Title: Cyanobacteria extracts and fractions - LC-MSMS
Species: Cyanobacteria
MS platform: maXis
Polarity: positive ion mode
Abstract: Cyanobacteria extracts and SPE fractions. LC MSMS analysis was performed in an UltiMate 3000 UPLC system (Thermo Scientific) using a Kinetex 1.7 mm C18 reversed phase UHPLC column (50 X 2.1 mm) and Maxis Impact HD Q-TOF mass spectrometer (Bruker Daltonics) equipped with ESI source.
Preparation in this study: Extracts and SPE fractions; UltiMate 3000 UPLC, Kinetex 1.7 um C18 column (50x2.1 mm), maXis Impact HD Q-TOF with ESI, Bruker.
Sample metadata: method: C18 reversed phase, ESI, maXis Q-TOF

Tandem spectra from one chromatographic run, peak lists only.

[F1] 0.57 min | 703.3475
strong (>30%): 644.0117
medium (5-30%): 120.0547 150.0692 158.9420 215.0986 216.1074 243.0960 332.1881 387.2089 389.1862 420.1825 602.0239 622.0237 645.0069

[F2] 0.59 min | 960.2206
strong (>30%): 339.1818 341.1980 644.0094
medium (5-30%): 158.9418 340.1849 342.2021 357.1926 645.0128
weak (<5%): 339.2721 460.8552

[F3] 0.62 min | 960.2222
strong (>30%): 339.1852 341.1962 644.0119
medium (5-30%): 340.1860 342.2023 357.1930 645.0153 646.0133
weak (<5%): 288.9118 299.0596 622.0378

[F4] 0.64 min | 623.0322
strong (>30%): 477.9846 540.0036 623.0320
medium (5-30%): 289.9316 331.9436 351.9514 393.9642 413.9709 415.9670 455.9825 475.9888 541.0069 558.0160
weak (<5%): 457.9790

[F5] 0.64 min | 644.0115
strong (>30%): 644.0116
medium (5-30%): 582.0115 602.0234 603.0319 622.0308
weak (<5%): 328.2254 524.8224 585.0898

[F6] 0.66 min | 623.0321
strong (>30%): 477.9858 540.0045 623.0320
medium (5-30%): 331.9437 351.9515 393.9627 413.9702 415.9660 455.9826 457.9781 475.9889 541.0060 558.0142
weak (<5%): 289.9322

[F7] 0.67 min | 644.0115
strong (>30%): 602.0231 644.0105
medium (5-30%): 325.2070 539.9999 603.0356 637.9742

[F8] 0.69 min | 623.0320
strong (>30%): 477.9857 540.0042 623.0321
medium (5-30%): 289.9314 331.9435 351.9511 393.9637 413.9704 415.9670 455.9828 457.9789 475.9891 541.0049 558.0150

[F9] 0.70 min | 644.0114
strong (>30%): 644.0117
medium (5-30%): 220.9240 325.1991 327.2158 582.0005 602.0198 603.0240 622.0289
weak (<5%): 304.8990 404.8606 415.9740 640.9993

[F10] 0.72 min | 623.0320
strong (>30%): 540.0040 623.0317
medium (5-30%): 289.9305 331.9442 351.9511 393.9639 413.9706 415.9669 455.9823 457.9793 475.9900 477.9851 541.0054 558.0150

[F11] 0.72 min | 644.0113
strong (>30%): 602.0234 644.0113
medium (5-30%): 325.2014 327.2163 603.0429
weak (<5%): 373.2022 640.9995

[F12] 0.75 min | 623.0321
strong (>30%): 477.9849 540.0044 623.0314
medium (5-30%): 289.9313 331.9439 351.9517 393.9637 413.9707 415.9667 455.9829 475.9893 541.0081 558.0155
weak (<5%): 457.9777

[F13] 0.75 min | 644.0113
strong (>30%): 644.0081
medium (5-30%): 325.2063 502.9332 602.0252 637.9843
weak (<5%): 256.9126 331.9415

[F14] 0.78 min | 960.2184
strong (>30%): 339.1846 341.1992 644.0110
medium (5-30%): 340.1871 342.2022 343.2159 357.1959 645.0111
weak (<5%): 358.2001 359.0221 622.0178

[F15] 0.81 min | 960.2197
strong (>30%): 339.1845 341.2004 644.0106
medium (5-30%): 340.1869 357.1947 622.0264 645.0140
weak (<5%): 158.9421 342.2044 343.2144 344.1941 358.1964 822.6274

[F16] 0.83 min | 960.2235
strong (>30%): 339.1834 341.1998 644.0111
medium (5-30%): 340.1884 342.2024 357.1955 622.0400 645.0139
weak (<5%): 337.1678 343.2130

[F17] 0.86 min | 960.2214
strong (>30%): 339.1848 644.0127
medium (5-30%): 340.1877 341.1998 343.2191 357.1973 622.0239 645.0137
weak (<5%): 226.9380 337.1814 342.1971 843.6602

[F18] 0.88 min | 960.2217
strong (>30%): 339.1819 341.2000 644.0143
medium (5-30%): 340.1869 342.2033 357.1949 645.0157
weak (<5%): 158.9473 337.1629 343.2105

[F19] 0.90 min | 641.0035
strong (>30%): 602.0180
medium (5-30%): 324.8746 325.2051 326.2188 327.2240 339.2107 341.1997 603.0172 604.0418 640.9973

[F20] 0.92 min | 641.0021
strong (>30%): 602.0214
medium (5-30%): 323.1797 325.2072 328.2273 341.1996 461.3397 520.8942 582.0049 603.0264

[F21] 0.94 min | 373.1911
strong (>30%): 355.1783 373.1884
medium (5-30%): 100.9442 162.8975 247.9190 269.9234 271.9178 297.9752 309.9341 311.1846 313.9333 329.1952 353.9505 355.9440

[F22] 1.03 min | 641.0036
strong (>30%): 602.0233 622.0294
medium (5-30%): 325.2088 327.2203 328.2281 339.1842 496.8749 507.7602 534.9898 539.9970 561.9979 582.0176 603.0184

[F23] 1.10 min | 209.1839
strong (>30%): 139.1001 209.1841
medium (5-30%): 69.0133 84.9303 102.9437 120.9298 153.8710
weak (<5%): 192.0900

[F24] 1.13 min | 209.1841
strong (>30%): 139.0991 209.1841
medium (5-30%): 69.0123 84.9321 140.1011
weak (<5%): 124.9752 186.9070

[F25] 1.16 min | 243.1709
strong (>30%): 105.0427 173.0860 243.1696
medium (5-30%): 106.0472 130.9760 174.0889
weak (<5%): 100.9713 148.9868 158.9882 171.0174 183.0611

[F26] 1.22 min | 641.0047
strong (>30%): 325.2037 602.0242
medium (5-30%): 187.0954 339.1706 582.0017 601.9756 622.0522 641.0006

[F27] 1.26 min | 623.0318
strong (>30%): 477.9850 540.0041 623.0321
medium (5-30%): 289.9308 331.9438 351.9505 393.9640 413.9706 415.9662 455.9828 475.9907 541.0051 558.0159
weak (<5%): 457.9790

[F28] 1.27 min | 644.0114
strong (>30%): 602.0222 644.0101
medium (5-30%): 158.9439 327.2146 582.0220 603.0325
weak (<5%): 329.1518 408.8361 488.8559

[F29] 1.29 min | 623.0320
strong (>30%): 477.9855 540.0042 623.0320
medium (5-30%): 289.9309 331.9450 351.9505 393.9634 413.9702 415.9661 455.9818 475.9896 541.0067 558.0155
weak (<5%): 457.9784

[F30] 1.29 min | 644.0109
strong (>30%): 602.0255 644.0111
medium (5-30%): 325.1666 325.2072 327.2214 328.2193 329.9486 331.1803 455.9753 477.9787 522.8535 582.0312 622.0220 637.9877

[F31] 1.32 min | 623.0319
strong (>30%): 477.9855 540.0042 623.0316
medium (5-30%): 289.9316 331.9443 351.9516 393.9636 413.9700 415.9667 455.9829 475.9892 541.0055 558.0151
weak (<5%): 457.9789

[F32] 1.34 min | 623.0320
strong (>30%): 477.9850 540.0037 623.0316
medium (5-30%): 289.9315 331.9443 351.9514 393.9635 413.9701 415.9652 455.9822 457.9779 475.9895 541.0072 558.0150

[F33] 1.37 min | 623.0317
strong (>30%): 477.9857 540.0043 623.0315
medium (5-30%): 331.9439 351.9512 393.9630 413.9706 415.9664 455.9841 457.9779 475.9909 541.0056 558.0146
weak (<5%): 289.9326

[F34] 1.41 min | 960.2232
strong (>30%): 339.1816 341.2011 644.0115
medium (5-30%): 340.1877 342.2010 343.2151 357.1931 645.0142
weak (<5%): 158.9437 345.1896 646.0190 686.8069

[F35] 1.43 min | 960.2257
strong (>30%): 339.1848 341.1995 644.0120
medium (5-30%): 340.1897 342.1996 343.2140 357.2056 622.0312 645.0214
weak (<5%): 239.0855 414.8940 429.0887 643.9247

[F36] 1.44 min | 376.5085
strong (>30%): 259.1672 295.1458
medium (5-30%): 130.9786 187.1306 267.1564 270.9409 288.8852 296.1501 297.1452 330.9203 339.1815 341.0939 357.1928 374.1909

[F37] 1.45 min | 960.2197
strong (>30%): 339.1838 341.1978 644.0107
medium (5-30%): 340.1820 342.1984 357.1937 358.1985 645.0088
weak (<5%): 82.9929 132.9631 339.2798 344.2203 622.0283

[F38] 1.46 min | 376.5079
strong (>30%): 295.1477
medium (5-30%): 115.9357 130.9782 131.0594 148.9896 250.9217 259.1685 294.8866 296.1493 297.1438 339.0919 339.1827 357.2010 374.1913

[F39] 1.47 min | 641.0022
strong (>30%): 602.0319 622.0251
medium (5-30%): 325.1972 339.1824 341.1998 499.4489 539.9996 540.0378 546.8279

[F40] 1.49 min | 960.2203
strong (>30%): 339.1841 644.0112
medium (5-30%): 158.9428 340.1883 341.1987 342.2024 343.2124 357.1945 645.0107
weak (<5%): 337.1705 358.1985

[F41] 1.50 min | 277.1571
strong (>30%): 105.0429 277.1578
medium (5-30%): 84.9300 99.9589 106.0457 170.9353 173.0865 193.9599 194.9193 230.9429
weak (<5%): 211.9706 212.9314 229.9744 233.1129

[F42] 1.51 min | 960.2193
strong (>30%): 339.1847 644.0106
medium (5-30%): 340.1868 341.1995 342.1990 357.1936 645.0140
weak (<5%): 343.2121 344.2213 355.0619 358.1944 560.9625 622.0157 631.7072

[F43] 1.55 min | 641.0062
strong (>30%): 602.0239
medium (5-30%): 186.8814 325.2054 327.2224 582.0131 603.0160 622.0364

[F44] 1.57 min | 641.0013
strong (>30%): 339.1859 602.0187
medium (5-30%): 158.9417 314.9907 327.2224 340.8850 342.2060 366.8720 477.4301 603.0276 622.0303 641.0016

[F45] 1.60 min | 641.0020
strong (>30%): 602.0219 641.0034
medium (5-30%): 322.8875 323.1931 325.1992 360.9293 432.9396 540.0069 603.0203 622.0343

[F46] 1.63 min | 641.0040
strong (>30%): 602.0242
medium (5-30%): 323.1774 325.2032 327.2189 600.2002 603.0438 622.0285 641.0085

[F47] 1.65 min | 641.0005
strong (>30%): 602.0226
medium (5-30%): 326.9895 327.1105 333.8981 337.0976 339.1822 341.2012 406.8315 517.9950 538.0024 559.7855 622.0228

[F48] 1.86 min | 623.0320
strong (>30%): 477.9844 540.0038 623.0316
medium (5-30%): 289.9306 331.9435 351.9514 393.9633 413.9701 415.9666 455.9829 457.9792 475.9893 541.0065 558.0148

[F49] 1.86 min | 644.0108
strong (>30%): 602.0243 644.0138
medium (5-30%): 307.9861 325.2023 327.2252 393.9733 582.0117 603.0248
weak (<5%): 136.9536 292.1495 622.0334

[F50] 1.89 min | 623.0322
strong (>30%): 477.9851 540.0040 623.0316
medium (5-30%): 289.9317 331.9427 351.9515 393.9637 413.9709 415.9662 455.9831 457.9792 475.9904 541.0060 558.0148

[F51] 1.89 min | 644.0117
strong (>30%): 644.0125
medium (5-30%): 325.2005 582.0047 602.0248
weak (<5%): 460.9819 494.8532 617.9572

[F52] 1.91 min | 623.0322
strong (>30%): 477.9848 540.0038 623.0317
medium (5-30%): 289.9301 331.9435 351.9507 393.9632 413.9709 415.9666 455.9822 457.9788 475.9896 541.0072 558.0148

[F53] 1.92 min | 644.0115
strong (>30%): 602.0241 644.0073
medium (5-30%): 339.1796 340.8771 358.2109 359.8310 396.3376 455.9725 603.0320 622.0514 637.9705

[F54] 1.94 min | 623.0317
strong (>30%): 477.9855 540.0042 623.0318
medium (5-30%): 331.9445 351.9520 393.9643 413.9713 415.9678 455.9830 475.9900 541.0065 558.0151
weak (<5%): 289.9321 457.9795

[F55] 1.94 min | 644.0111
strong (>30%): 602.0203 644.0115
weak (<5%): 325.2099 326.2095 327.2216 357.2107 460.8139 512.8076 517.9965 582.0155 619.9746

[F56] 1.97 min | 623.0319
strong (>30%): 477.9853 540.0041 623.0317
medium (5-30%): 331.9436 351.9506 393.9641 413.9705 415.9663 455.9820 457.9778 475.9893 541.0076 558.0160
weak (<5%): 289.9317

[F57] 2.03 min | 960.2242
strong (>30%): 339.1840 341.1976 644.0106
medium (5-30%): 340.1866 343.2114 357.1956 645.0077
weak (<5%): 158.9442 344.2181 358.1978 622.0338 646.0157

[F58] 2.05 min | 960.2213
strong (>30%): 339.1844 341.2007 644.0119
medium (5-30%): 340.1841 357.1932 645.0131
weak (<5%): 342.2044 344.2213 622.0398

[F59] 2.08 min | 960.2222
strong (>30%): 339.1815 644.0120
medium (5-30%): 340.1887 341.1982 342.2013 343.2119 357.1989 645.0175
weak (<5%): 158.9430 337.1667 456.8708 532.9724 622.0353 833.8076

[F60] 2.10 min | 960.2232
strong (>30%): 339.1830 341.1993 644.0110
medium (5-30%): 158.9436 340.1876 342.1980 343.2133 357.1954 645.0162
weak (<5%): 339.2762 343.1776 559.7194 622.0206 705.9536
